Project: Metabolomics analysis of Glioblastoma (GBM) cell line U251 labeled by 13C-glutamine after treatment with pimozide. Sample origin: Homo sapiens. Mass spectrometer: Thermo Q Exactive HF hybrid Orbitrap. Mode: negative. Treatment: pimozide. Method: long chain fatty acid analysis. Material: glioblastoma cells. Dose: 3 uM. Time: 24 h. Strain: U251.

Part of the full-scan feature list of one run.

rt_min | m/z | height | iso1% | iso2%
5.04 | 528.310 | 2.2e6 | 30 | -
5.04 | 530.325 | 1.4e6 | 28 | 6
5.04 | 500.279 | 1.0e6 | 28 | -
5.04 | 526.294 | 5.9e5 | 29 | -
5.04 | 478.295 | 4.8e5 | 27 | -
5.04 | 795.520 | 8.0e5 | 48 | 13
5.04 | 745.502 | 5.1e5 | 45 | 14
5.05 | 201.958 | 5.8e5 | 11 | -
5.05 | 234.976 | 1.9e6 | 6 | 35
5.05 | 232.976 | 1.6e6 | 7 | -
5.05 | 218.960 | 9.8e5 | 6 | 43
5.05 | 204.905 | 3.9e5 | - | -
5.07 | 253.218 | 5.0e5 | 23 | -
5.11 | 255.233 | 9.5e5 | 20 | -
5.11 | 281.248 | 6.8e5 | - | -
5.11 | 249.978 | 1.7e6 | - | -
5.11 | 442.231 | 5.7e5 | 36 | -
5.12 | 291.989 | 7.0e5 | - | -
5.12 | 492.210 | 1.1e6 | - | -
5.14 | 229.145 | 6.0e5 | 11 | -
5.14 | 263.957 | 6.0e5 | - | -
5.15 | 207.931 | 5.1e5 | - | -
5.15 | 277.973 | 7.2e5 | - | -
5.15 | 235.963 | 1.3e6 | - | -
5.15 | 496.195 | 5.2e5 | - | -
5.16 | 221.947 | 1.0e6 | - | -
5.16 | 460.222 | 2.6e8 | 31 | 5
5.18 | 548.236 | 9.1e5 | - | -
5.18 | 252.073 | 8.0e5 | - | -
5.18 | 269.140 | 4.6e5 | - | -
5.24 | 543.225 | 4.4e5 | - | -
5.27 | 542.223 | 1.3e6 | - | -
5.34 | 330.176 | 5.3e5 | 28 | -
5.42 | 623.118 | 5.8e5 | 36 | -
5.47 | 389.025 | 7.0e5 | - | -
5.47 | 301.112 | 1.3e6 | 16 | -
5.48 | 209.086 | 1.7e6 | 9 | -
5.65 | 458.208 | 6.7e5 | - | -
5.67 | 298.943 | 6.0e5 | - | -
5.77 | 519.221 | 3.9e5 | - | -
